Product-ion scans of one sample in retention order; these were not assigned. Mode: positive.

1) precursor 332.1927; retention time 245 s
very strong (over 70%): m/z 332.1917
strong (30 to 70%): m/z 201.1295
medium (10 to 30%): m/z 107.0853	131.0845	135.0806	149.1356	173.1327	189.1160	191.1439	219.1398	237.1509	242.1178	255.1619	267.1774	271.2066	305.2133	315.1559	316.1600

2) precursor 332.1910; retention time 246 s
very strong (over 70%): m/z 332.1880
strong (30 to 70%): m/z 173.1354	219.1399	255.1648	267.1758	285.1917	315.1683
medium (10 to 30%): m/z 95.0844	131.0887	133.0989	135.0777	149.1335	181.1041	191.1430	209.1285	209.1582	223.1426	316.1620

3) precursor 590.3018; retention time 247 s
very strong (over 70%): m/z 343.1682
strong (30 to 70%): m/z 213.1247	344.1726	590.2970
medium (10 to 30%): m/z 345.1840	360.1943	467.2405	468.2532
weak (up to 10%): m/z 155.1201	203.1218	212.1229	214.1256	245.1303	283.1476	285.1652	346.1883	466.2378	470.2629

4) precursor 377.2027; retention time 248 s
very strong (over 70%): m/z 245.1424	277.2184
strong (30 to 70%): m/z 135.1200	189.1166	227.1270
medium (10 to 30%): m/z 150.0950	163.1107	168.1025	209.1320	234.1189	250.1322	275.2040	278.2254	293.1917	304.2253	359.2062	375.2089	375.2472

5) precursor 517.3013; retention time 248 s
very strong (over 70%): m/z 517.3001
medium (10 to 30%): m/z 126.0221	420.2502	462.2663	480.2807
weak (up to 10%): m/z 157.1020	159.1168	277.1888	288.1292	323.1996	337.2515	355.2590	463.2054	481.2829	482.2827	489.3025	498.2809	515.2919

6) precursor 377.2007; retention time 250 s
very strong (over 70%): m/z 277.2189	295.2271
strong (30 to 70%): m/z 163.1132	179.1445	245.1400
medium (10 to 30%): m/z 95.0843	105.0726	125.0926	135.1174	151.1127	162.1390	171.1054	180.1477	209.1183	269.1328	278.2229	296.2324	375.2549

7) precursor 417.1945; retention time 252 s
very strong (over 70%): m/z 319.2292
medium (10 to 30%): m/z 120.0810	172.1173	195.1073	197.1318	255.1777	260.1479	301.2161	317.2136	320.2269	381.1784	399.1910	415.2103
weak (up to 10%): m/z 156.1402	281.1819	303.2141	313.1730	400.1958

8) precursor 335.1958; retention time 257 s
very strong (over 70%): m/z 326.1584
strong (30 to 70%): m/z 269.1870
medium (10 to 30%): m/z 138.0467	157.1073	161.0945	183.1136	251.1742	253.2061	263.1113	271.1768	271.2026	289.2232	297.1912	304.1265	311.1432	315.1995	324.6527	333.1143

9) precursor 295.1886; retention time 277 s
very strong (over 70%): m/z 295.1894
medium (10 to 30%): m/z 179.1415	223.1319	241.1332	271.1512
weak (up to 10%): m/z 95.0830	99.0797	147.1163	151.1080	174.1314	177.1310	193.0240	229.1405	231.2381	232.1178	235.1447	262.1436	277.1769

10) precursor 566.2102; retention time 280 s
very strong (over 70%): m/z 543.1962
strong (30 to 70%): m/z 445.2269
medium (10 to 30%): m/z 427.2177	446.2328	463.2379	525.1871	544.1978	545.2036
weak (up to 10%): m/z 177.1127	409.2036	410.2107	411.2259	428.2200	429.2289	447.2347	526.1898	527.1901	546.2051

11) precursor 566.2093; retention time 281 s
very strong (over 70%): m/z 527.2000	543.1955	545.2101
strong (30 to 70%): m/z 411.2233	429.2326	445.2263
medium (10 to 30%): m/z 393.2133	427.2162	447.2426	463.2369	465.2510	509.1867	525.1870	528.2038	544.1945	546.2130
weak (up to 10%): m/z 355.2704	412.2320

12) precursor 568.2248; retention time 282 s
very strong (over 70%): m/z 545.2102
strong (30 to 70%): m/z 411.2198	429.2308	527.1976
medium (10 to 30%): m/z 393.2121	412.2255	427.2171	445.2261	447.2425	509.1871	528.2051	543.1937	546.2075
weak (up to 10%): m/z 355.2651	448.2562	465.2546	525.1812	547.2142

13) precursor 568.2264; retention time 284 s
very strong (over 70%): m/z 545.2092
strong (30 to 70%): m/z 411.2210	527.1989
medium (10 to 30%): m/z 393.2122	412.2267	429.2314	447.2428	528.2051	546.2139
weak (up to 10%): m/z 355.2638	394.2181	430.2380	445.2243	465.2515	509.1931	543.1933	544.2033	547.2091

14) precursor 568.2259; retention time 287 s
very strong (over 70%): m/z 527.1976	545.2098
strong (30 to 70%): m/z 411.2215	447.2444
medium (10 to 30%): m/z 393.2123	412.2271	429.2317	430.2371	448.2476	465.2525	509.1974	528.2010	546.2130
weak (up to 10%): m/z 355.2605	394.2126	491.1769	529.2004	547.2108

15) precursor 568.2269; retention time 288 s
very strong (over 70%): m/z 545.2092
strong (30 to 70%): m/z 411.2216	429.2343	447.2444	527.1987
medium (10 to 30%): m/z 393.2144	412.2244	509.1895	528.1986	546.2136
weak (up to 10%): m/z 355.2613	430.2331	448.2474	465.2575	491.1805	492.1879	529.2044	547.2057

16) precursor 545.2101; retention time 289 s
very strong (over 70%): m/z 545.2100
strong (30 to 70%): m/z 355.2667	411.2259	412.2278	429.2283	447.2409	527.1940
medium (10 to 30%): m/z 136.0826	280.1982	373.2732	393.2088	393.2920	399.3193	410.1993	411.2923	422.1092	429.2991	430.3052

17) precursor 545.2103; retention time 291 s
very strong (over 70%): m/z 429.3018	545.2098
strong (30 to 70%): m/z 429.2327	527.1935
medium (10 to 30%): m/z 171.1180	355.2687	373.2803	391.2845	393.2093	393.2753	411.2205	411.2899	427.1936	430.2816	430.3094	447.2616	500.2355	528.2090

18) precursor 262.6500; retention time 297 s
very strong (over 70%): m/z 224.1221	233.1295
strong (30 to 70%): m/z 254.1431	261.1381
medium (10 to 30%): m/z 83.0750	109.1018	131.0880	143.0863	161.1336	165.0955	185.0847	191.1002	199.0685	203.0595	242.1095	242.1398	248.8327	251.1441

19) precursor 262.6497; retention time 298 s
very strong (over 70%): m/z 224.1271	233.1344
strong (30 to 70%): m/z 215.1242	232.1287	242.1368	251.1457
medium (10 to 30%): m/z 105.0703	119.0851	133.1024	177.0859	191.1077	193.0406	199.1495	217.0798	245.1386	250.1363	254.1417	261.1367

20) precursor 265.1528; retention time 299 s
very strong (over 70%): m/z 206.1194	224.1272	233.1275	254.1493	263.1556
strong (30 to 70%): m/z 107.0850	215.1232	242.1351	251.1420
medium (10 to 30%): m/z 170.0910	203.0606	215.0645	217.0918	223.1170	225.1298	232.1239	245.1426	262.1494

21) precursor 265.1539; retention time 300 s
very strong (over 70%): m/z 215.1206	224.1284	233.1321	263.1523
strong (30 to 70%): m/z 179.0863	183.0877	206.1160	242.1372
medium (10 to 30%): m/z 159.1187	167.0173	170.0776	187.1025	212.1079	237.0762	251.1474	255.2129	257.7988	260.1533

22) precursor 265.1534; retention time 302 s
very strong (over 70%): m/z 224.1249	233.1299	254.1447
strong (30 to 70%): m/z 81.0693	177.0865	215.1196	220.8733	232.1229	242.1309	257.1096
medium (10 to 30%): m/z 133.1008	144.0669	167.0868	169.0702	172.0861	201.1681	225.1290	263.1398

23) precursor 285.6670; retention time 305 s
very strong (over 70%): m/z 224.1285
strong (30 to 70%): m/z 215.1217	233.1325	242.1385	251.1416	260.1484	272.1593
medium (10 to 30%): m/z 85.0658	170.0795	187.1020	206.1145	263.1518	274.1668	283.1689
weak (up to 10%): m/z 197.1123	200.1170	217.0694	254.1471

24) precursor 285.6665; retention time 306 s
very strong (over 70%): m/z 224.1252	233.1313	242.1362	251.1443
strong (30 to 70%): m/z 215.1233	260.1482	272.1544
medium (10 to 30%): m/z 143.0559	171.1129	185.0902	185.1314	206.1164	252.1478	263.1579	269.1075	269.1504	274.1552	283.1249

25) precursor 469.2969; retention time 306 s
very strong (over 70%): m/z 355.2651	447.2417	457.7878	465.2528
strong (30 to 70%): m/z 410.2610	411.2202	419.2658	429.2311	446.2808	458.2880
medium (10 to 30%): m/z 373.2748	401.2592	410.7607	419.7692	428.2689	428.7730	446.7852	448.2435

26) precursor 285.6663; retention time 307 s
very strong (over 70%): m/z 224.1270	233.1308
strong (30 to 70%): m/z 215.1204	260.1445	272.1549
medium (10 to 30%): m/z 105.0701	206.1129	242.1391	245.1460	251.1415	263.1517	274.1633
weak (up to 10%): m/z 161.1296	176.0815	187.1103	192.1048	201.0481	251.1806

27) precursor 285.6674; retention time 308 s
very strong (over 70%): m/z 224.1273	233.1315
strong (30 to 70%): m/z 215.1200	242.1375	251.1422	260.1478	272.1571	274.1594
medium (10 to 30%): m/z 95.0854	163.0735	179.1042	193.0404	197.1093	206.1147	225.1312	263.1449	269.1100	283.1679

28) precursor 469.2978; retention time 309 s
very strong (over 70%): m/z 447.2441	465.2555
strong (30 to 70%): m/z 355.2640	410.2597	419.2675	429.2324	446.2798	457.7876
medium (10 to 30%): m/z 159.1187	373.2762	410.7626	411.2220	419.7686	428.2706	430.2370	446.7832	458.2918	466.2558

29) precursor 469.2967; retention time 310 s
very strong (over 70%): m/z 355.2651	447.2444	457.7877	465.2563
strong (30 to 70%): m/z 410.2627	410.7590	411.2244	419.2675	429.2338	446.2807	448.2462	448.7855	458.2917
medium (10 to 30%): m/z 419.7689	428.2729	431.2773	437.2713	466.2572

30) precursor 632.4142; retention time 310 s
very strong (over 70%): m/z 632.4118
strong (30 to 70%): m/z 355.2627	373.2766	429.2295	447.2445	465.2558
medium (10 to 30%): m/z 195.1423	411.2191	412.2279	448.2543	466.2445	605.9048	614.3993	614.8949	629.4009
weak (up to 10%): m/z 147.1158	356.2700	430.2426

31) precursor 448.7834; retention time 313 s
very strong (over 70%): m/z 355.2633	373.2729	447.2417
strong (30 to 70%): m/z 353.2473	391.2851	410.2547	419.2639	428.2670	429.2338	437.2809
medium (10 to 30%): m/z 161.1355	195.1413	356.2640	371.2555	411.2256	418.2618	445.2332	446.2853

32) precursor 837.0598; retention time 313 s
very strong (over 70%): m/z 431.2780
strong (30 to 70%): m/z 355.2653	373.2732	632.4155	837.0612
medium (10 to 30%): m/z 337.2575	353.2487	356.2663	374.2758	427.2474	429.2568	432.2805	447.2469	465.2561	632.9154	633.4158	835.5483
weak (up to 10%): m/z 481.2571

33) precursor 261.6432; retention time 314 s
very strong (over 70%): m/z 241.1289
strong (30 to 70%): m/z 223.1204	232.1217	250.1352
medium (10 to 30%): m/z 164.0873
weak (up to 10%): m/z 159.0531	162.0659	172.1247	182.1018	188.1501	192.0997	202.1154	207.0659	214.1137	220.9385	229.0786	250.2850	259.1199

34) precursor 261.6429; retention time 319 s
very strong (over 70%): m/z 241.1296
strong (30 to 70%): m/z 223.1173	232.1236	250.1343
medium (10 to 30%): m/z 109.1013	129.0666	133.0992	161.0197	179.0952	199.0784	214.1127	225.9281
weak (up to 10%): m/z 147.1222	176.0758	189.0536	190.0943	191.1039	252.8670

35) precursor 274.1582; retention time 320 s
very strong (over 70%): m/z 215.1208	224.1258	232.1199	233.1305
strong (30 to 70%): m/z 133.1044	152.0774	169.0555	173.9996	183.0929	185.1376	186.0738	191.0948	202.0469	214.1177	242.1263	243.1046	260.1440	262.1367

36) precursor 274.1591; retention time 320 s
very strong (over 70%): m/z 224.1286	233.1363	250.1318	255.1596	263.1539	272.1586
strong (30 to 70%): m/z 85.0636	131.9755	134.1043	190.0909	206.1200	215.1153	227.0670	252.8519	260.1471	262.9315	264.2242	272.1275

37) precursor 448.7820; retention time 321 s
very strong (over 70%): m/z 446.2833	447.2407
strong (30 to 70%): m/z 436.2671	436.7706	437.2751	446.7821
medium (10 to 30%): m/z 335.2374	353.2485	355.2658	356.2687	389.2689	410.2601	411.2217	418.2511	427.7667	429.2348	437.7809	445.2302

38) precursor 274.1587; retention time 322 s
very strong (over 70%): m/z 224.1271	260.1408	272.1536
strong (30 to 70%): m/z 81.0715	123.1179	136.1287	152.1502	157.0986	161.1208	167.0121	177.0873	196.0975	206.1170	209.1329	257.1909	261.1069	268.1345	274.1611

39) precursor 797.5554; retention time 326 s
very strong (over 70%): m/z 371.2593
strong (30 to 70%): m/z 353.2483	389.2720
medium (10 to 30%): m/z 355.2652	372.2612	373.2710	391.2876
weak (up to 10%): m/z 195.1402	227.1815	307.2403	311.2021	335.2390	354.2473	356.2752	374.2796	390.2736	391.2141	429.2689

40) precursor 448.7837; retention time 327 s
very strong (over 70%): m/z 446.2879	447.2499
strong (30 to 70%): m/z 355.2633	437.2744
medium (10 to 30%): m/z 135.1200	185.1427	371.2560	410.2770	411.2158	413.3090	427.2657	429.2281	429.2917	436.2693	436.7798	437.7757	446.7844	447.2075

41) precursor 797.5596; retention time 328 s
very strong (over 70%): m/z 371.2607
strong (30 to 70%): m/z 353.2493	389.2693
medium (10 to 30%): m/z 354.2502	355.2677	372.2639	373.2715	390.2724
weak (up to 10%): m/z 159.1204	183.1202	211.1552	237.1638	335.2415	369.2461	391.2834	392.2196	407.2858	797.5638

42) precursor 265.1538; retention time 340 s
very strong (over 70%): m/z 224.1268
strong (30 to 70%): m/z 233.1300	241.1270	242.1359	254.1461
medium (10 to 30%): m/z 161.0725	170.0812	178.0976	196.0987	215.1201	232.1233	241.0796	251.1457	263.1482
weak (up to 10%): m/z 157.1089	199.1463	226.1229	260.1462

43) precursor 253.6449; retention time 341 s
very strong (over 70%): m/z 224.1261
strong (30 to 70%): m/z 215.1216	232.1262	233.1326	242.1351
medium (10 to 30%): m/z 97.9735	159.0139	168.0563	169.0364	174.0796	203.0580	203.1084	206.1189	213.1028	215.0853	229.0564	250.0862	251.1425

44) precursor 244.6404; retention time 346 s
very strong (over 70%): m/z 242.1371
strong (30 to 70%): m/z 224.1271	233.1318
weak (up to 10%): m/z 169.0732	177.0659	177.0880	183.0895	185.0501	185.1340	187.0861	196.0958	198.1410	206.1137	215.1183	215.2618	223.9990	235.1318	241.1221

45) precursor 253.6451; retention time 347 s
very strong (over 70%): m/z 242.1365
strong (30 to 70%): m/z 233.1298
medium (10 to 30%): m/z 94.0765	160.0367	175.0332	180.0758	205.0766	224.1285	236.1462	237.1436	238.9519	244.1227	245.3087	251.1395
weak (up to 10%): m/z 83.0823	153.0332	159.1233	235.1201

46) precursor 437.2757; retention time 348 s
very strong (over 70%): m/z 355.2617
strong (30 to 70%): m/z 427.1935
medium (10 to 30%): m/z 259.1530	356.2652	373.2755	391.2273	393.2135	409.1787	411.2180
weak (up to 10%): m/z 145.0976	147.1169	159.1186	173.1287	221.1548	289.1031	338.2190	353.1910	389.1593

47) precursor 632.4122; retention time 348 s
very strong (over 70%): m/z 355.2640
strong (30 to 70%): m/z 373.2758	447.2393	465.2532	632.4127
medium (10 to 30%): m/z 299.1401	356.2676	411.2243	429.2333	466.2551	483.2636	623.4096	623.8999
weak (up to 10%): m/z 199.1512	357.2737	374.2798	448.2430	614.4028

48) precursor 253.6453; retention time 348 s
very strong (over 70%): m/z 242.1377
medium (10 to 30%): m/z 224.1240	233.1290
weak (up to 10%): m/z 100.0769	113.9638	119.0384	132.0876	160.1239	206.1110	214.0963	219.2155	224.0735	225.1289	237.2139	239.1467	241.1148	243.1403	247.0421

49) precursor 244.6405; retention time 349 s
very strong (over 70%): m/z 233.1310	242.1376
strong (30 to 70%): m/z 224.1251
medium (10 to 30%): m/z 215.1212
weak (up to 10%): m/z 95.0818	107.0858	119.0835	157.0671	158.0925	170.0797	188.7902	190.0944	196.0926	198.1442	206.1142	214.7769	234.1386	235.0930

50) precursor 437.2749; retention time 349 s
very strong (over 70%): m/z 355.2628
strong (30 to 70%): m/z 356.2661	409.1912	435.2439
medium (10 to 30%): m/z 119.0886	123.1148	161.1086	211.1503	221.1548	330.1457	335.1956	353.1962	407.1709	410.2541	411.1929	411.2126	421.2846	425.1899

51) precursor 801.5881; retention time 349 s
very strong (over 70%): m/z 355.2643
strong (30 to 70%): m/z 373.2748
medium (10 to 30%): m/z 356.2681	374.2798	391.2843
weak (up to 10%): m/z 207.1393	209.1340	213.1646	241.1953	245.1557	261.1883	337.2557	357.2746	375.2759	392.2871	409.2925	465.2604	801.5931

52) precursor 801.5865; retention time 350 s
very strong (over 70%): m/z 355.2646	373.2751
medium (10 to 30%): m/z 356.2681	374.2771	391.2850
weak (up to 10%): m/z 159.1181	213.1647	227.1799	245.1552	247.1717	313.2205	319.2449	337.2552	357.2743	375.2806	392.2888	799.5735	801.5843

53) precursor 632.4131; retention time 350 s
very strong (over 70%): m/z 355.2636
strong (30 to 70%): m/z 356.2681	447.2436	465.2527	632.4163
medium (10 to 30%): m/z 245.1553	299.1450	373.2779	411.2219	429.2290	466.2580	483.2679	623.4091	623.9098
weak (up to 10%): m/z 201.1666	319.2409	374.2822	614.9034

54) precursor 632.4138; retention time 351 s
very strong (over 70%): m/z 355.2616
strong (30 to 70%): m/z 465.2576	632.4127
medium (10 to 30%): m/z 145.1116	245.1570	299.1328	337.2649	356.2657	373.2729	399.1778	409.1994	411.2123	429.2405	437.7811	447.2463	623.4102	623.9178
weak (up to 10%): m/z 357.2650

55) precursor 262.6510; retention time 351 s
very strong (over 70%): m/z 242.1372
strong (30 to 70%): m/z 224.1300	233.1312
medium (10 to 30%): m/z 170.0787
weak (up to 10%): m/z 117.0706	160.9612	169.1010	182.0934	196.0994	197.1040	206.1183	215.1197	225.1688	232.1257	243.1403	251.1450	260.1434	261.1303

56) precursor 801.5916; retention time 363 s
very strong (over 70%): m/z 355.2635	357.2799	413.2632
strong (30 to 70%): m/z 373.2740	391.2818	392.2863	409.2912	415.2846
medium (10 to 30%): m/z 161.1338	337.2526	353.2501	358.2854	371.2567	374.2754	375.2894	389.2718	410.2993	449.2575

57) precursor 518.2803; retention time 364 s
very strong (over 70%): m/z 449.2585	495.2643
strong (30 to 70%): m/z 413.2354	431.2480	467.2714
medium (10 to 30%): m/z 210.1181	395.2251	429.2309	447.2500	450.2643	451.2637	465.2484	468.2727	477.2534	496.2629	500.3210	501.3469
weak (up to 10%): m/z 516.2629

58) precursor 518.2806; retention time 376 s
very strong (over 70%): m/z 495.2637
strong (30 to 70%): m/z 413.2382	431.2512	449.2614	467.2648
medium (10 to 30%): m/z 395.2251	414.2400	432.2483	450.2571	496.2660	497.2777	513.2677	515.3621	516.3036
weak (up to 10%): m/z 373.2763	415.2459	468.2778	515.2957

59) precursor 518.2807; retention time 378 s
very strong (over 70%): m/z 495.2657
strong (30 to 70%): m/z 413.2390	431.2438	449.2584	467.2656
medium (10 to 30%): m/z 395.2297	414.2353	432.2527	450.2585	468.2742	496.2692
weak (up to 10%): m/z 223.1120	465.2586	478.2544	497.2456	515.3091	515.3705	516.2966

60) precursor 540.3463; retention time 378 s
very strong (over 70%): m/z 142.0267
strong (30 to 70%): m/z 399.3295
medium (10 to 30%): m/z 135.1172
weak (up to 10%): m/z 113.0529	115.0813	133.1010	145.1044	161.1331	184.1068	222.0562	280.2403	400.3346	413.2715	537.3013	537.3469	538.2666	538.3482	540.3481

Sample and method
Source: Mus musculus
Acquired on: maXis
Preparation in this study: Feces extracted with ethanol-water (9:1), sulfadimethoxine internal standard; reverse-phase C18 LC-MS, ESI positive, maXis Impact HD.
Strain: C57Bl/6
Extract: ethanol-water (9:1)
Method: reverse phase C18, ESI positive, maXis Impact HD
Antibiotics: none
Material: feces
Time: 11 months
Treatment: high-fat diet
Health: NASH, obese, no IgM
Study: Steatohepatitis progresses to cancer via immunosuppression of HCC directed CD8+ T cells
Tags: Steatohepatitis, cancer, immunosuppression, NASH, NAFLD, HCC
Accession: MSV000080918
